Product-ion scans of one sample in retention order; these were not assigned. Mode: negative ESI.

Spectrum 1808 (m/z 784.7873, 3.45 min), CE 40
m/z: 59.0139, 156.9909, 201.0715, 202.0788, 202.1147, 203.0869, 219.0823, 294.9028, 320.2628, 392.8802, 490.8559
Intensity: 653, 330, 345, 999, 20, 963, 24, 149, 21, 510, 117

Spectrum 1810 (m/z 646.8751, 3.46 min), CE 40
m/z: 59.0139, 156.9910, 201.0716, 202.0788, 203.0871, 254.9677, 352.9458
Intensity: 999, 798, 149, 372, 349, 92, 41

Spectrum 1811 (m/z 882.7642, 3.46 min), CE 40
m/z: 59.0139, 156.9910, 201.0715, 202.0788, 203.0869, 294.9036, 392.8803, 490.8578, 588.8375, 697.8639, 876.2973
Intensity: 652, 371, 404, 999, 945, 183, 411, 362, 38, 21, 20

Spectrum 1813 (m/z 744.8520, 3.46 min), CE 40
m/z: 59.0139, 156.9909, 201.0711, 202.0788, 203.0869, 254.9678, 352.9447
Intensity: 999, 882, 135, 337, 354, 138, 140

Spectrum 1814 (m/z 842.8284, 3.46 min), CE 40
m/z: 59.0138, 156.9909, 201.0714, 202.0788, 203.0870, 254.9678, 352.9447, 450.9214
Intensity: 999, 900, 170, 454, 471, 145, 226, 28

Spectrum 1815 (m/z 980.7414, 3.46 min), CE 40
m/z: 59.0139, 156.9910, 201.0719, 202.0788, 202.1030, 203.0870, 294.9033, 392.8802, 490.8589, 588.8341
Intensity: 514, 352, 318, 983, 36, 999, 209, 187, 319, 116

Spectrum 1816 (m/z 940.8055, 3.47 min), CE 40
m/z: 59.0139, 156.9909, 201.0719, 202.0788, 203.0870, 254.9678, 352.9453, 450.9211
Intensity: 999, 888, 228, 686, 691, 119, 361, 84

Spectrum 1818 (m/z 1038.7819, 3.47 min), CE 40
m/z: 59.0139, 156.9908, 201.0717, 202.0788, 202.1031, 203.0870, 254.9686, 352.9448, 450.9233, 548.9108
Intensity: 999, 951, 335, 924, 35, 950, 110, 420, 198, 24

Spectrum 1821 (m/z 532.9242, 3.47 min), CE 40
m/z: 59.0139, 141.0168, 156.9911, 201.0713, 202.0536, 202.0788, 203.0869
Intensity: 218, 190, 25, 431, 20, 999, 980

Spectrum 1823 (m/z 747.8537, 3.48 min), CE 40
m/z: 59.0139, 61.0182, 156.9909, 158.9890, 201.0714, 202.0788, 203.0870, 254.9695, 256.9674, 289.2104, 352.9467, 354.9442
Intensity: 999, 25, 636, 251, 295, 699, 701, 61, 66, 20, 28, 61

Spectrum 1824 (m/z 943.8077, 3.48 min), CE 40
m/z: 59.0139, 70.0832, 156.9910, 158.9892, 201.0715, 202.0788, 203.0516, 203.0872, 254.9693, 256.9640, 287.2208, 352.9452, 354.9436, 452.9209, 704.0906
Intensity: 915, 30, 648, 152, 402, 957, 40, 999, 70, 32, 31, 101, 144, 56, 27

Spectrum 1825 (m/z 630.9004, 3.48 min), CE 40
m/z: 59.0138, 61.9603, 141.0170, 156.0764, 156.9911, 201.0714, 202.0788, 203.0869, 238.9949, 313.7570
Intensity: 367, 27, 288, 27, 118, 359, 999, 997, 73, 25

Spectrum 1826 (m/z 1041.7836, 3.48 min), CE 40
m/z: 59.0139, 76.9513, 97.9510, 156.9911, 158.9893, 163.2033, 201.0715, 202.0788, 203.0870, 254.9704, 352.9464, 354.9452, 384.8549, 450.9237, 452.9181, 454.9275
Intensity: 786, 27, 26, 563, 118, 35, 386, 999, 982, 41, 162, 160, 29, 49, 69, 26

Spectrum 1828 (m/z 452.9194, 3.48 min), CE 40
m/z: 59.0139, 60.0172, 61.9886, 64.0184, 89.8792, 144.9046, 151.9065, 156.9910, 157.9943, 158.9896, 159.9921, 201.0715, 202.0535, 202.0788, 203.0868
Intensity: 999, 226, 86, 25, 23, 26, 23, 326, 189, 89, 66, 361, 26, 872, 834

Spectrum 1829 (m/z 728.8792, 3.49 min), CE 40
m/z: 59.0138, 75.0766, 141.0168, 156.9909, 201.0708, 202.0788, 203.0870, 238.9954, 336.9727
Intensity: 265, 27, 240, 105, 380, 999, 885, 57, 45

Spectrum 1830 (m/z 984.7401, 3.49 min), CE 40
m/z: 59.0139, 81.0155, 143.0038, 156.9917, 201.0711, 202.0788, 203.0870, 285.9708, 294.9050, 490.8595, 492.8571, 494.8516, 590.8295, 831.9506
Intensity: 255, 28, 26, 99, 349, 999, 972, 30, 37, 45, 63, 28, 31, 32

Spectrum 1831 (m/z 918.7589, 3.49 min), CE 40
m/z: 59.0140, 132.9468, 134.9430, 156.9905, 201.0713, 202.0788, 203.0871, 212.8141, 224.7706, 234.9354, 328.8997, 330.8958, 358.6512, 428.8723, 615.4814, 651.3610
Intensity: 112, 61, 48, 28, 399, 999, 915, 26, 28, 25, 57, 30, 26, 43, 27, 29

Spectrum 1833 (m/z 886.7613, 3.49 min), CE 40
m/z: 59.0138, 156.9903, 201.0714, 202.0788, 203.0868, 219.0802, 352.0311, 392.8798, 394.8795, 396.8831, 482.4836, 492.8561, 606.9382
Intensity: 212, 121, 340, 999, 910, 36, 30, 34, 62, 28, 28, 90, 28

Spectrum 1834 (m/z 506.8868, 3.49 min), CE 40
m/z: 59.0138, 78.9589, 95.0673, 156.9911, 201.0724, 202.0575, 202.0788, 202.9785, 203.0868
Intensity: 170, 28, 26, 128, 343, 22, 999, 31, 966

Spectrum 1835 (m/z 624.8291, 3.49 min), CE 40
m/z: 59.0140, 97.9389, 132.9471, 134.9440, 201.0711, 202.0788, 203.0868
Intensity: 77, 32, 68, 41, 367, 944, 999

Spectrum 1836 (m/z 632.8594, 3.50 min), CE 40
m/z: 59.0140, 78.9640, 141.0174, 142.9762, 156.9917, 201.0717, 202.0788, 203.0870, 386.9232, 389.0887, 487.8326
Intensity: 252, 22, 107, 34, 78, 362, 999, 914, 26, 25, 25

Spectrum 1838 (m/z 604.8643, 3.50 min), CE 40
m/z: 59.0140, 110.8668, 156.9910, 187.9321, 201.0717, 202.0788, 203.0871, 350.1181, 414.9203
Intensity: 187, 28, 155, 30, 370, 956, 999, 27, 29

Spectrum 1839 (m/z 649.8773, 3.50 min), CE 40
m/z: 59.0139, 60.0175, 61.9885, 101.0486, 156.9911, 157.9949, 159.9931, 201.0310, 201.0712, 202.0788, 203.0871, 223.8092
Intensity: 213, 42, 36, 26, 90, 55, 26, 40, 375, 999, 948, 30

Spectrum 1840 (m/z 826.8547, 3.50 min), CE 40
m/z: 55.0625, 59.0139, 81.1163, 134.9373, 141.0170, 156.9911, 193.0833, 201.0716, 202.0788, 203.0521, 203.0871, 238.9952, 336.9713, 394.7720, 485.0138, 563.4663, 774.1521
Intensity: 25, 202, 24, 26, 172, 80, 24, 289, 942, 32, 999, 44, 67, 25, 33, 31, 35

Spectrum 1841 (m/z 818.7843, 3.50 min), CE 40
m/z: 59.0140, 115.1533, 132.9465, 141.8459, 156.9908, 201.0714, 202.0788, 203.0520, 203.0867, 210.9704, 269.7859, 328.9024, 426.4120, 488.3344
Intensity: 104, 27, 147, 28, 75, 357, 959, 29, 999, 25, 28, 58, 31, 26

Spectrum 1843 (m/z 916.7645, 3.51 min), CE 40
m/z: 59.0140, 69.0922, 83.9360, 118.1093, 118.9734, 132.9472, 156.9911, 201.0714, 202.0788, 203.0520, 203.0870, 328.8981, 426.8723, 591.6343
Intensity: 102, 31, 24, 23, 27, 110, 71, 349, 880, 28, 999, 81, 59, 26

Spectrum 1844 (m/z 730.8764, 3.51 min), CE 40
m/z: 59.0140, 80.1155, 87.9844, 141.0164, 156.9915, 201.0712, 202.0788, 203.0867, 227.7987, 234.1957, 323.7158, 336.9742, 374.2341, 645.6706, 720.7733
Intensity: 193, 25, 25, 122, 97, 254, 989, 999, 24, 28, 22, 31, 22, 28, 24

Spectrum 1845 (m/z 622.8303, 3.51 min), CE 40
m/z: 50.0636, 59.0140, 132.9465, 201.0716, 202.0788, 202.9746, 203.0871, 351.8837, 489.0715, 606.9337
Intensity: 25, 50, 92, 362, 999, 30, 913, 25, 30, 31

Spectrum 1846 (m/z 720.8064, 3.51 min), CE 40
m/z: 59.0139, 132.9463, 201.0709, 202.0788, 203.0866, 389.7427
Intensity: 51, 149, 379, 999, 942, 24

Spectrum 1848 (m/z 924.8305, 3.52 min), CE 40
m/z: 59.0141, 97.1333, 139.8458, 141.0172, 151.1983, 156.9913, 201.0724, 202.0788, 203.0868, 219.0819, 238.9960, 319.7325, 336.9776, 735.5371
Intensity: 119, 23, 26, 120, 27, 78, 293, 999, 967, 28, 31, 26, 37, 26

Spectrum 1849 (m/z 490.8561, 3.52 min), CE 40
m/z: 59.0139, 78.9157, 89.8732, 156.9769, 156.9916, 170.9429, 201.0714, 202.0788, 203.0867, 294.9037
Intensity: 312, 28, 24, 27, 111, 26, 369, 999, 937, 49

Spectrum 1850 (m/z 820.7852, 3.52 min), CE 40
m/z: 59.0140, 68.0176, 109.9481, 119.1095, 132.9473, 134.9440, 156.9917, 201.0717, 202.0788, 203.0871, 328.9007, 566.6029, 813.7409
Intensity: 69, 27, 29, 26, 41, 65, 56, 341, 939, 999, 39, 34, 31

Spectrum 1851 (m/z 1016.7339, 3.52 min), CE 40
m/z: 59.0141, 132.9465, 134.9451, 156.9915, 201.0714, 202.0788, 203.0871, 267.0527, 328.8954, 330.8973, 559.7914
Intensity: 109, 39, 45, 55, 475, 963, 999, 36, 82, 43, 35

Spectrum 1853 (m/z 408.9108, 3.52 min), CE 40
m/z: 59.0139, 156.9906, 201.0720, 202.0788, 203.0871, 224.9920
Intensity: 400, 146, 305, 979, 999, 34

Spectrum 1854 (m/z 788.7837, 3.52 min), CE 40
m/z: 59.0139, 61.0561, 136.0379, 154.8294, 156.9919, 158.9897, 186.8295, 201.0711, 202.0548, 202.0788, 203.0872, 330.1815, 392.8811, 394.8812, 396.8821, 447.5490
Intensity: 248, 30, 31, 32, 83, 41, 32, 357, 30, 991, 999, 31, 46, 106, 52, 33

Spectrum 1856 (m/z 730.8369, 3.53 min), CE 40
m/z: 59.0138, 62.0270, 70.0305, 121.8777, 141.0172, 156.9915, 201.0716, 202.0788, 203.0873
Intensity: 259, 33, 30, 29, 174, 100, 382, 999, 934

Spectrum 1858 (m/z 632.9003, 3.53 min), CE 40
m/z: 59.0140, 105.8668, 141.0173, 156.9917, 201.0716, 202.0788, 203.0873, 554.3453
Intensity: 274, 27, 128, 104, 353, 999, 924, 35

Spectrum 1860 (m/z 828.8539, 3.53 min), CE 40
m/z: 59.0139, 89.0611, 141.0172, 156.9907, 158.8212, 167.0776, 201.0715, 202.0788, 203.0518, 203.0867, 238.9938, 462.0799, 758.9954
Intensity: 209, 30, 122, 79, 30, 29, 357, 999, 35, 856, 28, 26, 32

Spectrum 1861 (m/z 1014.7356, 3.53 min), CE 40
m/z: 59.0140, 63.9380, 132.9461, 156.9919, 201.0710, 202.0788, 203.0869, 230.9132, 273.7087, 328.8945, 358.3125, 388.6578, 426.8687, 524.8433
Intensity: 125, 31, 39, 67, 409, 999, 967, 36, 32, 60, 32, 30, 36, 71

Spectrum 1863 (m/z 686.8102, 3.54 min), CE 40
m/z: 59.0139, 77.8904, 156.9909, 201.0721, 202.0788, 203.0872, 294.9034, 392.8801, 477.5824
Intensity: 999, 20, 455, 236, 662, 595, 229, 559, 22

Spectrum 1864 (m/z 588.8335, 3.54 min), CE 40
m/z: 59.0139, 156.9911, 201.0716, 202.0788, 203.0871, 228.0605, 294.9034, 392.8810
Intensity: 999, 446, 274, 910, 809, 26, 341, 136

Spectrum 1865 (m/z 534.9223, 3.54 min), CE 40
m/z: 59.0138, 141.0173, 144.8215, 156.9916, 201.0717, 202.0788, 203.0867, 204.7654, 255.1825
Intensity: 165, 126, 27, 41, 306, 999, 976, 27, 38

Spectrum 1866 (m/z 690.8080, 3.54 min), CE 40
m/z: 59.0139, 87.9550, 125.0806, 140.9637, 150.9699, 156.9914, 201.0716, 202.0788, 203.0868, 394.8801, 396.8820
Intensity: 182, 27, 27, 30, 32, 54, 308, 999, 809, 66, 34

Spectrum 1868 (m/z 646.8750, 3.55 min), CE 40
m/z: 59.0139, 156.9910, 201.0714, 202.0788, 203.0868, 254.9686, 352.9461
Intensity: 999, 859, 130, 325, 337, 93, 48

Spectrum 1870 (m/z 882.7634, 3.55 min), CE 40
m/z: 59.0139, 156.9909, 201.0715, 202.0788, 203.0869, 294.9026, 294.9753, 392.8800, 490.8559, 504.7097, 588.8329, 632.9515, 710.1774
Intensity: 999, 564, 263, 787, 679, 197, 22, 560, 516, 26, 80, 22, 26

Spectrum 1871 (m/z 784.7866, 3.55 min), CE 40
m/z: 58.9809, 59.0139, 101.8876, 156.9910, 201.0722, 202.0788, 203.0869, 294.9033, 369.4575, 392.8806, 490.8568, 606.9093
Intensity: 25, 999, 22, 466, 219, 770, 700, 188, 21, 707, 182, 25

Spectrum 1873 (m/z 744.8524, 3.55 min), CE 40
m/z: 59.0138, 156.9908, 201.0711, 202.0788, 203.0869, 254.9678, 319.8606, 352.9455, 622.7007
Intensity: 999, 949, 230, 647, 617, 147, 22, 165, 21

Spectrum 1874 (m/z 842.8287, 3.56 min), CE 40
m/z: 59.0139, 59.9917, 87.8884, 102.1315, 156.9909, 201.0712, 202.0788, 203.0869, 254.9684, 308.0223, 352.9446, 450.8469, 450.9251, 717.2537
Intensity: 999, 26, 25, 32, 826, 377, 935, 974, 111, 32, 280, 48, 57, 28

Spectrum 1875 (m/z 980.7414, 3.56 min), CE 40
m/z: 53.9311, 59.0139, 156.9912, 201.0714, 202.0788, 202.1029, 203.0871, 261.9550, 294.9033, 392.8811, 440.4751, 471.9320, 490.8571, 588.8374, 602.5140, 606.8537
Intensity: 30, 865, 481, 450, 989, 49, 999, 29, 290, 228, 38, 32, 457, 202, 32, 33

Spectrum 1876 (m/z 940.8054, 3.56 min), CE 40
m/z: 59.0139, 156.9909, 201.0715, 202.0788, 202.9781, 203.0872, 254.9679, 352.9456, 392.8763, 606.9572, 928.9784
Intensity: 559, 402, 412, 999, 33, 845, 57, 140, 30, 34, 33

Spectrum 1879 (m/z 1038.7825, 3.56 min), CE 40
m/z: 59.0139, 156.9910, 201.0714, 202.0788, 203.0872, 264.7867, 352.9425, 606.9005, 829.3333
Intensity: 258, 152, 277, 999, 911, 25, 30, 39, 28

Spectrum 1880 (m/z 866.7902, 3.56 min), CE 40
m/z: 59.0139, 141.0172, 156.9913, 201.0716, 202.0788, 203.0871, 278.9291, 376.9073, 474.8834, 528.2015, 631.0284
Intensity: 232, 119, 66, 361, 980, 999, 110, 106, 117, 32, 27

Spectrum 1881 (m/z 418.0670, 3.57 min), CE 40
m/z: 59.0137, 64.9056, 112.9885, 145.0143, 201.0150, 201.0717, 202.0788, 203.0873, 358.0459, 377.3341, 418.0683
Intensity: 38, 28, 114, 260, 30, 388, 999, 984, 97, 30, 286

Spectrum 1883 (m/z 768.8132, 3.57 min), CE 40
m/z: 59.0139, 141.0167, 156.9919, 201.0713, 202.0788, 203.0512, 203.0869, 278.9301, 376.9061, 474.8842, 582.4470
Intensity: 293, 132, 57, 373, 999, 42, 930, 111, 264, 64, 30

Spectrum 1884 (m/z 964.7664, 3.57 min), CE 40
m/z: 59.0140, 140.0163, 141.0175, 156.9924, 201.0715, 202.0788, 203.0870, 278.9301, 376.9090, 474.8841, 572.8569, 782.3326
Intensity: 172, 27, 62, 35, 393, 999, 953, 101, 45, 94, 32, 32

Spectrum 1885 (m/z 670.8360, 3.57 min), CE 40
m/z: 59.0139, 141.0174, 148.0222, 156.9908, 201.0715, 202.0788, 203.0868, 278.9297, 376.9062
Intensity: 262, 146, 26, 47, 371, 980, 999, 118, 182

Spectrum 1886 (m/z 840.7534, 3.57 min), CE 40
m/z: 59.0138, 143.8694, 156.9906, 201.0715, 202.0788, 203.0527, 203.0869, 392.8800, 448.8460
Intensity: 300, 27, 142, 419, 998, 31, 999, 79, 91

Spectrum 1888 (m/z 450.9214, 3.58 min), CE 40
m/z: 59.0139, 156.9909, 201.0713, 202.0788, 203.0870
Intensity: 999, 530, 175, 429, 387

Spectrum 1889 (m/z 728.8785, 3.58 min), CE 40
m/z: 51.0386, 59.0138, 141.0172, 156.9911, 201.0715, 202.0563, 202.0788, 203.0521, 203.0869, 238.9962, 283.1991, 303.0197, 584.6458, 606.9243, 682.8114
Intensity: 23, 191, 113, 55, 343, 20, 999, 28, 886, 46, 32, 25, 29, 32, 30

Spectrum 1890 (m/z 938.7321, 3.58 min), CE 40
m/z: 59.0139, 156.9913, 201.0718, 202.0788, 202.1030, 203.0871, 294.9024, 490.8613, 546.8258, 571.7352, 647.3931
Intensity: 221, 96, 352, 999, 45, 930, 37, 45, 45, 30, 30

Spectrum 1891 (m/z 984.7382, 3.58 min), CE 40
m/z: 59.0138, 100.0963, 156.9910, 158.9886, 201.0714, 202.0788, 203.0867, 396.9355, 492.8557, 892.7956
Intensity: 171, 32, 56, 30, 356, 973, 999, 27, 56, 31

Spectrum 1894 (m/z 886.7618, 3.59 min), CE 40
m/z: 59.0139, 61.9887, 110.0787, 156.9896, 201.0712, 202.0788, 203.0529, 203.0873, 326.9185, 392.8829, 394.8836, 464.8854
Intensity: 192, 36, 31, 60, 395, 999, 37, 980, 31, 39, 37, 28

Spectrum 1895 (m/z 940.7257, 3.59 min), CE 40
m/z: 59.0139, 126.0752, 156.9912, 201.0715, 202.0788, 202.9786, 203.0506, 203.0874, 254.9674, 269.9103, 300.1945, 652.2437
Intensity: 281, 31, 126, 410, 958, 28, 59, 999, 31, 27, 27, 34

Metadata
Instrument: Thermo Orbitrap Exploris 120
Sample: run type: pooled QC; material: Colon; chromatography: HILIC; Premier ZHILIC column (2.1 × 100 mm, 1.7 μm)
Project: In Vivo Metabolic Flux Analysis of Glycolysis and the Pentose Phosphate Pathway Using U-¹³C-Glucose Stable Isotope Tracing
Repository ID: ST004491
